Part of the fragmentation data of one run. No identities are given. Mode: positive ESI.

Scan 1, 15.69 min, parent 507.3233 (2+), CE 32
    86.0964 / 16
    104.1070 / 100
    105.1103 / 3
    184.0734 / 5
    195.0580 / 6
    204.0637 / 6
    240.0989 / 5
    313.2722 / 5
    342.1856 / 6
    351.1908 / 3
    462.2840 / 5
    478.3283 / 23
    479.3366 / 4
    480.2928 / 8
    498.3212 / 7
    498.8192 / 5
    507.3286 / 61
    518.3084 / 3

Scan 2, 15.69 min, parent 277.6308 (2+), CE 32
    57.0702 / 45
    67.0543 / 22
    71.0856 / 29
    72.9373 / 43
    81.0699 / 21
    85.1011 / 20
    93.0703 / 21
    95.0851 / 44
    109.1013 / 29
    121.1015 / 43
    135.1164 / 31
    163.1481 / 26
    190.8715 / 25
    191.8802 / 22
    206.8675 / 24
    208.8834 / 53
    209.8879 / 21
    235.1693 / 100
    240.0996 / 32
    258.0154 / 25
    259.0076 / 19
    316.0244 / 33

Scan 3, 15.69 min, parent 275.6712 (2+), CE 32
    57.0702 / 43
    71.0857 / 43
    81.0696 / 12
    85.1013 / 21
    86.0966 / 18
    95.0854 / 26
    104.1073 / 39
    109.1006 / 17
    140.5429 / 26
    149.5494 / 40
    156.0199 / 20
    156.5195 / 20
    184.0744 / 17
    196.9301 / 18
    237.9938 / 42
    240.1050 / 13
    252.9558 / 18
    256.0018 / 100
    266.6270 / 25
    280.0818 / 13
    312.0286 / 56
    330.0404 / 33

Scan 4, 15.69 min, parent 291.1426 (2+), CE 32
    57.0702 / 47
    71.0856 / 38
    81.0698 / 18
    85.1011 / 28
    86.0965 / 19
    95.0856 / 35
    104.1069 / 33
    140.5434 / 27
    149.5487 / 48
    156.0193 / 29
    156.5189 / 27
    184.0732 / 25
    237.9925 / 37
    240.0993 / 40
    252.9562 / 26
    256.0032 / 100
    266.6278 / 42
    268.6632 / 21
    275.1359 / 24
    275.6324 / 63
    312.0288 / 83
    330.0393 / 44

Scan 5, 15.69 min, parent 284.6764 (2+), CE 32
    86.0964 / 5
    104.1069 / 20
    112.9910 / 10
    120.5197 / 6
    129.5244 / 17
    140.5435 / 9
    148.5322 / 43
    149.0343 / 22
    149.5510 / 22
    157.5376 / 34
    158.0396 / 18
    164.5464 / 6
    184.0735 / 18
    186.0300 / 9
    240.0970 / 9
    259.1435 / 18
    267.6477 / 6
    268.1484 / 100
    268.6494 / 24
    269.1506 / 5
    277.1534 / 7
    280.0811 / 5

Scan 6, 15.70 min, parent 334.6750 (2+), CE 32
    57.0703 / 20
    86.0963 / 53
    95.0858 / 33
    99.0810 / 97
    104.1071 / 53
    142.9996 / 19
    158.9948 / 19
    161.0105 / 93
    173.0113 / 43
    184.0729 / 30
    227.0435 / 17
    240.1005 / 40
    248.9785 / 17
    256.0249 / 20
    260.9610 / 14
    274.9792 / 15
    303.1424 / 39
    314.0286 / 36
    410.1610 / 17
    419.2480 / 16
    478.3313 / 100
    479.3357 / 24

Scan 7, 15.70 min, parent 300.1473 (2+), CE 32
    67.0545 / 17
    79.0544 / 14
    81.0699 / 14
    86.0964 / 50
    93.0697 / 21
    95.0854 / 13
    104.1071 / 44
    125.0001 / 22
    148.5327 / 15
    156.0196 / 19
    156.5184 / 15
    181.0264 / 15
    184.0734 / 100
    240.0995 / 95
    252.9558 / 13
    256.0032 / 52
    263.6227 / 32
    267.6470 / 31
    291.6355 / 25
    312.0306 / 24
    360.1845 / 22
    361.1825 / 57

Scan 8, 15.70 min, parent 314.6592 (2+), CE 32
    57.0701 / 20
    71.0855 / 20
    85.1006 / 11
    86.0960 / 26
    95.0852 / 12
    102.0915 / 16
    104.1070 / 69
    184.0731 / 24
    196.9502 / 12
    231.9246 / 14
    240.0978 / 10
    254.9559 / 44
    255.9563 / 14
    256.0240 / 100
    258.0031 / 38
    259.0018 / 15
    272.9909 / 36
    300.0620 / 12
    312.0160 / 14
    330.0226 / 17
    332.0385 / 22
    478.3286 / 11

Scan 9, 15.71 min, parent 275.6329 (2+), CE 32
    52.3086 / 14
    57.0702 / 59
    64.2806 / 13
    71.0858 / 71
    81.0700 / 18
    85.1013 / 38
    89.0599 / 46
    95.0858 / 22
    104.1071 / 26
    107.0701 / 46
    109.1011 / 24
    124.3916 / 13
    149.5495 / 37
    150.0520 / 16
    156.5178 / 26
    184.0760 / 25
    196.9287 / 23
    237.9940 / 24
    256.0034 / 100
    275.6326 / 20
    312.0303 / 43
    330.0336 / 28

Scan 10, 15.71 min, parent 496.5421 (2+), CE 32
    86.0965 / 12
    104.1070 / 73
    125.0000 / 6
    184.0734 / 100
    478.3289 / 10

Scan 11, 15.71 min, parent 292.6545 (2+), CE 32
    56.9649 / 4
    86.0962 / 11
    104.1071 / 26
    111.5134 / 7
    112.9912 / 16
    120.5192 / 15
    124.9994 / 6
    129.5242 / 12
    148.5322 / 66
    157.5377 / 34
    162.9461 / 5
    184.0733 / 34
    192.9551 / 6
    240.0990 / 25
    254.1123 / 4
    255.6354 / 13
    283.6498 / 24
    284.1511 / 6
    292.6543 / 100
    345.2096 / 38
    346.2120 / 6
    481.1995 / 9

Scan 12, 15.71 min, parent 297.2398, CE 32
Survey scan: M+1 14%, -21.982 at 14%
    69.0700 / 1
    81.0698 / 1
    86.0951 / 1
    95.0846 / 1
    167.8629 / 1
    240.1012 / 1
    265.0171 / 1
    281.0521 / 1
    283.0310 / 2
    297.2395 / 100

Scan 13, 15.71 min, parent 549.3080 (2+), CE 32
    86.0965 / 22
    87.1001 / 5
    104.1070 / 98
    105.1107 / 26
    106.1123 / 6
    107.0495 / 3
    125.0001 / 10
    184.0735 / 100
    185.0768 / 34
    186.0780 / 29
    187.0813 / 4
    282.0053 / 4
    478.3286 / 6
    496.3548 / 8
    528.3417 / 5
    529.3508 / 3
    530.3498 / 7
    531.3533 / 7
    546.3572 / 7
    552.2612 / 5
    602.2725 / 3

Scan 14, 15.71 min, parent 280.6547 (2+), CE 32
    81.0697 / 8
    86.0962 / 23
    104.1073 / 40
    112.9914 / 10
    120.5191 / 11
    125.0003 / 15
    129.5247 / 39
    138.5299 / 12
    148.5322 / 63
    150.0271 / 10
    157.5377 / 52
    164.5462 / 10
    181.0266 / 13
    184.0728 / 40
    240.0996 / 83
    266.0540 / 9
    271.6507 / 23
    280.6558 / 100
    299.0624 / 17
    321.2092 / 77
    322.2159 / 9
    339.2216 / 44

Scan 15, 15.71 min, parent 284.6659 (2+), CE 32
    81.0701 / 6
    86.0960 / 7
    93.0701 / 7
    95.0855 / 7
    104.1071 / 33
    140.5435 / 35
    148.5324 / 15
    149.0333 / 7
    149.5490 / 100
    150.0498 / 14
    156.5570 / 18
    157.5371 / 13
    158.0408 / 8
    184.0735 / 10
    240.0987 / 19
    247.6484 / 7
    259.1446 / 8
    268.1481 / 33
    268.6483 / 7
    280.0797 / 19
    284.6662 / 30
    329.2326 / 13

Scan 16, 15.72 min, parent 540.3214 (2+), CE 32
    86.0965 / 11
    104.1071 / 100
    105.1106 / 3
    184.0736 / 7
    240.0986 / 4
    246.0504 / 4
    264.0605 / 5
    276.1198 / 7
    302.0743 / 3
    345.2077 / 4
    478.3394 / 4
    481.2065 / 3
    484.2780 / 4
    502.2857 / 3
    510.7849 / 6
    528.3497 / 5
    540.3264 / 53
    976.5326 / 4

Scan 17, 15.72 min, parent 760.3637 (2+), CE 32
    291.8048 / 6
    303.8041 / 5
    307.8023 / 5
    380.7395 / 4
    397.9068 / 5
    405.8729 / 11
    423.8857 / 4
    435.9203 / 10
    439.9155 / 24
    440.9205 / 5
    453.9269 / 11
    538.8687 / 5
    584.9022 / 7
    596.8952 / 8
    597.8979 / 4
    598.8911 / 100
    599.8919 / 36
    600.8925 / 10
    612.8928 / 4
    757.8677 / 17
    920.8369 / 12
    921.8328 / 6

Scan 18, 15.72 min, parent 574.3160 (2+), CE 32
    86.0965 / 19
    104.1070 / 100
    105.1107 / 6
    125.0000 / 6
    184.0734 / 77
    185.0761 / 4
    314.0285 / 4
    361.1810 / 8
    362.1855 / 5
    528.3447 / 19
    529.3508 / 9
    543.2016 / 5
    544.2393 / 4
    545.2473 / 3
    546.3580 / 39
    547.3668 / 11
    600.2763 / 7
    601.2803 / 9
    602.2764 / 15
    603.2782 / 6

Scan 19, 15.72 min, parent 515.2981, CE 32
    84.0308 / 1
    85.1006 / 1
    86.0959 / 3
    104.1069 / 21
    184.0725 / 4
    268.2457 / 1
    293.1541 / 1
    417.7501 / 1
    462.7708 / 1
    478.3360 / 2
    506.7997 / 1
    515.2956 / 100

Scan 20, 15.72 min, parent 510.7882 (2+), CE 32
    86.0963 / 8
    104.1069 / 13
    124.9999 / 5
    146.9817 / 20
    184.0734 / 100
    185.0764 / 4
    240.0999 / 4
    271.9834 / 3
    300.6408 / 5
    301.1421 / 7
    301.6400 / 5
    364.2898 / 4
    546.3541 / 5

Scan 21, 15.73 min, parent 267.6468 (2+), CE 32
    57.0702 / 12
    71.0854 / 8
    81.0696 / 9
    83.0854 / 9
    86.0962 / 8
    95.0856 / 17
    104.1067 / 25
    106.9636 / 14
    109.1017 / 15
    112.9910 / 17
    120.5190 / 9
    129.5245 / 35
    148.5323 / 100
    157.5376 / 81
    164.5450 / 19
    184.0737 / 36
    220.9559 / 14
    238.9679 / 12
    258.6410 / 23
    259.1426 / 9
    267.6466 / 60
    313.2052 / 13

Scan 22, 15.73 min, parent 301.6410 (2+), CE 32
    79.0543 / 7
    86.0964 / 27
    93.0693 / 6
    104.1071 / 48
    124.9999 / 11
    140.9853 / 7
    151.0059 / 6
    153.0219 / 9
    157.0166 / 7
    165.0214 / 9
    171.0306 / 8
    179.0373 / 7
    181.0236 / 7
    184.0737 / 100
    184.1092 / 8
    240.1005 / 50
    245.5773 / 7
    252.5884 / 7
    292.1360 / 18
    294.1105 / 9
    301.6435 / 13
    362.1860 / 12

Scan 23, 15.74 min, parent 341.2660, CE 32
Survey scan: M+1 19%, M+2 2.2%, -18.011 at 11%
    307.1363 / 1
    309.1503 / 3
    327.1603 / 1
    341.2662 / 100

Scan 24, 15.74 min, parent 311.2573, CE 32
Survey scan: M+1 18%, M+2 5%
    55.0544 / 48
    57.0337 / 42
    57.0702 / 40
    67.0541 / 45
    69.0701 / 100
    71.0858 / 27
    81.0699 / 94
    83.0855 / 92
    93.0699 / 34
    95.0855 / 95
    97.1013 / 74
    104.1072 / 24
    107.0856 / 37
    109.1015 / 50
    121.1015 / 73
    123.1165 / 33
    135.1169 / 62
    137.1332 / 25
    149.1313 / 32
    219.2104 / 32
    237.2208 / 46
    256.0025 / 27

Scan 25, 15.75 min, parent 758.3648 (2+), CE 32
    291.8079 / 7
    303.8070 / 6
    307.8010 / 6
    405.8727 / 14
    435.9236 / 13
    437.9224 / 11
    439.9160 / 25
    453.9287 / 13
    536.8599 / 6
    538.8683 / 7
    584.9067 / 7
    596.8976 / 50
    597.9032 / 14
    598.8915 / 100
    599.8912 / 37
    600.8925 / 9
    612.9010 / 7
    755.8754 / 11
    916.8480 / 11
    917.8419 / 16
    918.8409 / 16
    920.8533 / 6

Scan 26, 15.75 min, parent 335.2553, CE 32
    81.0699 / 4
    91.0539 / 4
    95.0853 / 3
    109.1020 / 3
    216.8733 / 3
    303.1418 / 7
    303.2178 / 2
    314.0208 / 2
    317.2549 / 2
    333.1572 / 3
    335.2596 / 100

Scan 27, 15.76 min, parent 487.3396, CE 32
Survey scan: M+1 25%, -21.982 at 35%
    80.9476 / 1
    86.0953 / 1
    104.1070 / 2
    121.8434 / 1
    129.0033 / 7
    143.0190 / 1
    147.0140 / 4
    184.0742 / 2
    189.0261 / 1
    290.9180 / 1
    302.7570 / 1
    309.1642 / 1
    329.1736 / 1
    385.2580 / 1
    454.2755 / 1
    455.2165 / 1
    469.3226 / 1
    487.3422 / 100

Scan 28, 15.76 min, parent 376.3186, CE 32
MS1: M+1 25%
    94.0736 / 2
    192.9507 / 1
    348.4129 / 2
    376.3208 / 100

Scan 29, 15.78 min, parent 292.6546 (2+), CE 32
    67.9351 / 21
    71.0858 / 21
    81.0699 / 27
    95.0853 / 31
    104.1072 / 40
    148.5317 / 57
    157.5377 / 47
    184.0741 / 37
    201.8662 / 21
    202.8727 / 79
    203.8798 / 24
    218.8683 / 45
    219.8734 / 37
    220.8844 / 100
    240.0994 / 45
    264.8253 / 23
    278.9433 / 27
    292.6565 / 98
    296.9503 / 54
    314.0340 / 27
    314.9625 / 26
    345.2083 / 41

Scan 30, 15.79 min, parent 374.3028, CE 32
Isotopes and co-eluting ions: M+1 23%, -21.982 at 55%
    374.3029 / 100

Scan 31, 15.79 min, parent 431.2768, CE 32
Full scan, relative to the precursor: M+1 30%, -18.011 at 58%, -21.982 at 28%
    57.0696 / 31
    80.9470 / 33
    95.0848 / 37
    100.1134 / 22
    121.1003 / 20
    133.1005 / 19
    261.1423 / 31
    311.2884 / 58
    312.2939 / 25
    413.3455 / 100

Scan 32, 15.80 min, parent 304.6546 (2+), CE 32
    67.9348 / 16
    86.0967 / 10
    104.1073 / 18
    129.5245 / 11
    148.5319 / 19
    157.5376 / 20
    184.0732 / 21
    201.8662 / 22
    202.8735 / 73
    203.8816 / 16
    216.8892 / 9
    218.8686 / 78
    219.8771 / 20
    220.8841 / 100
    234.8982 / 17
    240.0989 / 15
    242.9042 / 17
    276.8530 / 9
    290.9624 / 46
    304.6545 / 67
    308.9742 / 52
    369.2086 / 17

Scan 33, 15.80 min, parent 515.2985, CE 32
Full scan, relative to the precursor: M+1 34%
    80.9481 / 100
    82.9439 / 74
    104.1068 / 94
    178.9738 / 78
    184.0773 / 81

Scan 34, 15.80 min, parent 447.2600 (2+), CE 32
    67.0538 / 14
    71.0849 / 31
    75.0024 / 12
    81.0692 / 25
    83.0845 / 19
    85.1000 / 21
    95.0847 / 42
    109.0998 / 20
    146.2015 / 12
    148.9719 / 13
    176.9694 / 100
    177.9636 / 15
    188.9671 / 17
    189.0064 / 16
    236.9861 / 29
    239.2354 / 19
    331.2603 / 14
    355.1765 / 20
    401.3250 / 13
    411.3189 / 50
    415.1946 / 38
    429.3399 / 79

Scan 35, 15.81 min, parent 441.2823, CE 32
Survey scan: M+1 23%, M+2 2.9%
    337.7048 / 1
    441.2824 / 100

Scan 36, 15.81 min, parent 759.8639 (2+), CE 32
    273.7954 / 5
    291.8042 / 6
    303.8036 / 5
    397.9044 / 5
    405.8745 / 10
    423.8781 / 5
    435.9210 / 11
    439.9156 / 25
    440.9222 / 5
    453.9290 / 11
    538.8638 / 5
    556.8789 / 5
    584.9065 / 6
    596.8951 / 17
    597.8997 / 8
    598.8905 / 100
    599.8917 / 31
    600.8929 / 8
    612.9024 / 5
    757.8636 / 18
    920.8401 / 12
    921.8335 / 5

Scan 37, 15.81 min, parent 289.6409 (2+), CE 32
    69.0701 / 13
    81.0698 / 12
    83.0855 / 10
    86.0964 / 24
    88.0760 / 8
    95.0857 / 17
    97.1012 / 8
    104.1071 / 32
    106.0863 / 17
    125.0003 / 14
    181.0225 / 12
    184.0735 / 40
    189.0060 / 11
    240.0996 / 100
    241.1061 / 11
    256.0219 / 24
    312.0257 / 9
    314.0300 / 25
    315.0307 / 8
    338.1849 / 11
    339.1848 / 9
    340.1812 / 10

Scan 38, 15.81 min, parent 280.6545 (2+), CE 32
    56.9651 / 7
    69.0702 / 6
    83.0852 / 5
    86.0965 / 12
    104.1071 / 30
    112.9910 / 18
    120.5192 / 12
    129.5246 / 31
    138.5298 / 6
    148.5322 / 94
    149.0350 / 6
    157.5376 / 61
    164.5459 / 14
    184.0735 / 36
    210.9682 / 6
    240.0992 / 18
    243.6365 / 6
    271.6495 / 18
    272.1509 / 6
    280.6549 / 100
    321.2106 / 18
    339.2207 / 13

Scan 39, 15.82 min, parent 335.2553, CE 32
    67.0545 / 5
    69.0693 / 5
    81.0701 / 7
    83.0850 / 4
    86.0966 / 4
    93.0696 / 4
    95.0857 / 7
    104.1067 / 10
    109.1013 / 5
    121.1015 / 4
    131.9091 / 3
    216.8757 / 5
    218.8874 / 4
    273.9718 / 4
    302.7921 / 3
    303.1399 / 10
    335.2564 / 100

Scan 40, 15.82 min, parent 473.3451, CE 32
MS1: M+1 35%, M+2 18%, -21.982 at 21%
    67.0540 / 1
    95.0850 / 2
    146.9828 / 5
    174.9705 / 6
    186.9704 / 4
    216.9754 / 2
    283.0872 / 2
    302.8113 / 2
    327.2951 / 3
    353.1809 / 2
    473.3457 / 100

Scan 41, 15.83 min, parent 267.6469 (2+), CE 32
    57.0701 / 42
    81.0697 / 54
    83.0851 / 53
    95.0853 / 88
    97.1001 / 27
    104.1069 / 50
    104.9475 / 41
    106.9639 / 100
    109.1008 / 79
    123.1171 / 32
    134.1169 / 51
    148.5318 / 80
    157.5379 / 62
    184.0738 / 99
    220.9561 / 88
    222.8860 / 28
    234.9709 / 34
    238.9669 / 66
    251.1199 / 48
    251.6225 / 70
    256.0009 / 37
    267.6481 / 35

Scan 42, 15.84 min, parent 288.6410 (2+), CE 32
    69.0700 / 15
    86.0965 / 33
    95.0855 / 13
    104.1070 / 29
    106.0865 / 23
    124.9999 / 13
    156.0210 / 23
    156.5188 / 29
    181.0246 / 16
    184.0733 / 50
    237.9927 / 30
    240.0994 / 100
    251.6238 / 14
    252.9538 / 23
    256.0016 / 38
    279.1388 / 24
    279.6357 / 84
    280.1392 / 22
    288.6397 / 45
    312.0302 / 42
    335.1664 / 17
    337.1824 / 43

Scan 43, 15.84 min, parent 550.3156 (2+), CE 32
    86.0965 / 22
    104.1071 / 100
    105.1106 / 6
    125.0001 / 7
    184.0735 / 84
    185.0769 / 4
    223.9987 / 4
    254.9590 / 4
    282.0056 / 10
    314.0298 / 7
    504.3454 / 30
    505.3520 / 12
    519.2007 / 4
    520.2465 / 6
    521.2504 / 5
    522.3683 / 34
    523.3795 / 8
    550.3134 / 5
    576.2739 / 6
    577.2772 / 7
    578.2757 / 26
    579.2759 / 8

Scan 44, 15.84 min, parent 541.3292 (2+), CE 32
    86.0964 / 11
    104.1071 / 100
    105.1107 / 4
    184.0736 / 4
    240.0989 / 3
    321.2105 / 4
    339.2935 / 4
    475.2136 / 4
    504.3495 / 11
    511.7933 / 8
    512.2950 / 4
    541.3292 / 40
    978.5540 / 4

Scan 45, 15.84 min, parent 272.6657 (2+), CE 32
    57.0702 / 7
    67.9352 / 9
    69.0703 / 8
    81.0700 / 6
    104.1072 / 28
    121.1015 / 5
    121.5354 / 7
    140.5433 / 37
    141.0446 / 8
    149.5488 / 100
    150.0506 / 19
    156.5560 / 17
    184.0739 / 7
    201.8662 / 8
    202.8728 / 21
    203.8804 / 9
    218.8672 / 30
    219.8763 / 12
    220.8838 / 43
    240.1013 / 7
    272.6656 / 10
    280.0805 / 17

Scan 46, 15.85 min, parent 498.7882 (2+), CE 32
    86.0965 / 18
    104.1070 / 67
    125.0003 / 8
    148.9736 / 5
    174.9683 / 15
    176.9693 / 31
    184.0735 / 100
    185.0768 / 7
    188.9691 / 9
    240.0990 / 23
    288.6403 / 13
    289.1425 / 15
    289.6414 / 15
    290.1404 / 5
    337.1816 / 6
    355.1786 / 20
    356.1834 / 8
    415.1993 / 16
    504.3459 / 24
    505.3483 / 8
    522.3561 / 50
    523.3601 / 13

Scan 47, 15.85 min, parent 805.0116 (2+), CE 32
    146.9819 / 15
    184.0732 / 6
    339.2886 / 8
    485.2641 / 85
    486.2676 / 16
    504.3442 / 9
    522.3557 / 5
    544.3377 / 100
    545.3409 / 22
    1065.6815 / 9
    1066.6890 / 4

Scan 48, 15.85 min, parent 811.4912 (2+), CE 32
    125.0000 / 7
    184.0735 / 100
    185.0762 / 5
    282.0099 / 4
    284.0180 / 3
    314.0289 / 4
    504.3448 / 18
    505.3511 / 4
    522.3582 / 65
    523.3648 / 16
    576.2734 / 4
    578.2761 / 12
    579.2743 / 5
    679.3762 / 3
    681.3748 / 8
    1099.6278 / 10
    1100.6174 / 6
    1101.6090 / 3

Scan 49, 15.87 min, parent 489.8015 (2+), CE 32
    86.0964 / 9
    104.1072 / 30
    129.5248 / 7
    148.5325 / 40
    157.5375 / 23
    184.0734 / 25
    240.1002 / 12
    271.6488 / 9
    280.6552 / 100
    281.1581 / 19
    321.2113 / 9
    337.2055 / 11
    339.2227 / 8
    355.2155 / 8
    457.2029 / 12
    459.7936 / 14
    460.2880 / 7
    471.3475 / 9
    475.2129 / 33
    476.2145 / 7
    489.7999 / 59
    504.3450 / 21

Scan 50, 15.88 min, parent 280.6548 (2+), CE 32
    56.9649 / 6
    69.0698 / 5
    83.0856 / 6
    86.0967 / 11
    104.1070 / 25
    111.5143 / 7
    112.9911 / 20
    120.5196 / 15
    129.5245 / 19
    148.5323 / 100
    149.0335 / 8
    157.5374 / 70
    164.5448 / 8
    184.0736 / 32
    192.9579 / 5
    240.0989 / 16
    243.6352 / 7
    271.6486 / 23
    272.1514 / 7
    280.6546 / 94
    321.2145 / 16
    339.2205 / 10

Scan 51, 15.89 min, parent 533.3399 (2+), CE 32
    82.9447 / 4
    86.0965 / 14
    104.1070 / 100
    105.1108 / 20
    146.9816 / 17
    328.2951 / 9
    337.2326 / 5
    473.2721 / 20
    474.2669 / 79
    474.4196 / 4
    490.1862 / 5

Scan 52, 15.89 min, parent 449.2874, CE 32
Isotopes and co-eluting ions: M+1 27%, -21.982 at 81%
    431.3393 / 1
    449.2868 / 100

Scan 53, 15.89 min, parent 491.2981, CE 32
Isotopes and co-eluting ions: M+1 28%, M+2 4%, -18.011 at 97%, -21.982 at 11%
    54.5848 / 3
    54.5916 / 2
    122.8335 / 1
    473.3622 / 1
    491.2929 / 100

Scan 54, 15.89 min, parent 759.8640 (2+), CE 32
    291.8061 / 5
    307.8000 / 5
    331.7997 / 4
    397.9045 / 5
    405.8732 / 13
    423.8883 / 4
    435.9212 / 10
    437.9181 / 5
    439.9163 / 24
    440.9173 / 5
    453.9296 / 11
    538.8670 / 5
    584.9029 / 7
    596.8970 / 16
    597.9011 / 9
    598.8912 / 100
    599.8922 / 31
    600.8907 / 7
    612.9001 / 5
    757.8644 / 19
    920.8379 / 11
    921.8314 / 5

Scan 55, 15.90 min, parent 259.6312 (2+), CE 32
    84.9600 / 5
    144.9591 / 6
    167.0199 / 9
    168.9237 / 8
    185.0299 / 14
    185.9283 / 9
    197.0306 / 12
    201.0242 / 4
    201.8666 / 5
    203.9391 / 6
    212.9468 / 13
    213.9601 / 15
    215.0400 / 80
    216.0421 / 9
    218.8700 / 10
    219.8751 / 21
    227.0488 / 10
    231.0374 / 4
    231.9697 / 11
    245.0505 / 100
    246.0527 / 10
    475.2111 / 5

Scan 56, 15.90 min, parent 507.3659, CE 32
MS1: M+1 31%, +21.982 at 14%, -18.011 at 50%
    80.9479 / 9
    104.1071 / 8
    123.0237 / 6
    184.0752 / 4
    227.1269 / 7
    311.2259 / 4
    339.2502 / 100
    507.3666 / 97

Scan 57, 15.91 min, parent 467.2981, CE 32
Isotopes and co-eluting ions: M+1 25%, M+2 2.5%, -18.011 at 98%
    51.9183 / 3
    51.9245 / 1
    185.0429 / 1
    413.3289 / 1
    449.2787 / 1
    467.2984 / 100

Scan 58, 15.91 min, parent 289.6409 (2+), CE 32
    69.0699 / 16
    83.0853 / 11
    86.0965 / 25
    88.0757 / 10
    95.0850 / 13
    104.1072 / 53
    106.0863 / 13
    124.9995 / 13
    170.9949 / 10
    181.0258 / 12
    184.0735 / 71
    205.5488 / 14
    240.0998 / 100
    256.0211 / 19
    258.1093 / 10
    280.1374 / 20
    281.1382 / 10
    289.6402 / 10
    314.0282 / 26
    315.0308 / 11
    338.1841 / 13
    340.1813 / 13

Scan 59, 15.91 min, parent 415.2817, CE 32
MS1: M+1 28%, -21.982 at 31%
    81.0689 / 1
    91.0540 / 1
    93.0700 / 1
    95.0848 / 2
    97.1002 / 1
    107.0843 / 1
    109.1004 / 1
    123.0238 / 1
    123.1169 / 1
    131.0845 / 1
    161.1327 / 1
    246.1590 / 1
    302.7921 / 1
    319.0650 / 1
    343.0170 / 1
    397.2708 / 1
    415.2790 / 100

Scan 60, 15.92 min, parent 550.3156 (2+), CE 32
    86.0964 / 22
    104.1070 / 100
    105.1106 / 5
    107.0494 / 10
    125.0000 / 9
    149.0596 / 8
    184.0735 / 91
    185.0774 / 8
    258.0036 / 5
    282.0048 / 9
    314.0293 / 5
    337.1796 / 4
    504.3461 / 31
    505.3485 / 13
    520.2421 / 7
    521.2510 / 4
    522.3659 / 30
    523.3839 / 6
    576.2751 / 7
    577.2733 / 8
    578.2740 / 23
    579.2738 / 7

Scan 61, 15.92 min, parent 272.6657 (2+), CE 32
    51.9401 / 12
    57.0702 / 7
    62.0600 / 8
    67.9348 / 22
    71.0855 / 7
    104.1066 / 15
    140.5438 / 20
    149.5488 / 62
    150.0506 / 7
    156.5568 / 12
    201.8645 / 22
    202.8739 / 55
    203.8819 / 21
    212.9727 / 10
    216.8874 / 8
    217.8594 / 8
    218.8680 / 73
    219.8768 / 25
    220.8838 / 100
    234.8986 / 9
    272.6640 / 10
    280.0835 / 8

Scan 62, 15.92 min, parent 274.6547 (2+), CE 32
    51.9405 / 18
    67.9352 / 19
    104.1071 / 36
    112.9914 / 22
    121.0291 / 30
    129.5246 / 29
    145.9686 / 20
    148.5327 / 100
    157.5373 / 90
    167.0343 / 19
    184.0734 / 40
    202.8713 / 44
    203.8766 / 45
    204.8779 / 34
    218.8699 / 45
    219.8703 / 57
    220.8812 / 76
    221.8843 / 68
    222.8831 / 23
    227.9762 / 25
    265.6521 / 32
    274.6567 / 83

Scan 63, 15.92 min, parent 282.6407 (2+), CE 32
    57.0700 / 14
    69.0697 / 14
    71.0855 / 15
    81.0695 / 16
    83.0852 / 19
    95.0859 / 26
    97.1010 / 15
    104.1068 / 16
    109.1011 / 15
    135.1173 / 15
    184.0737 / 14
    247.2423 / 14
    250.1777 / 100
    251.1767 / 17
    256.0039 / 10
    265.2525 / 13
    279.1036 / 17
    281.1182 / 20
    299.1356 / 11
    300.1488 / 19
    301.1452 / 56
    319.1544 / 11

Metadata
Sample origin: Homo sapiens
Mass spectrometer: Thermo Q Exactive HF-X Orbitrap
Run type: standard
Material: NIST SRM 1950 blood plasma
Sample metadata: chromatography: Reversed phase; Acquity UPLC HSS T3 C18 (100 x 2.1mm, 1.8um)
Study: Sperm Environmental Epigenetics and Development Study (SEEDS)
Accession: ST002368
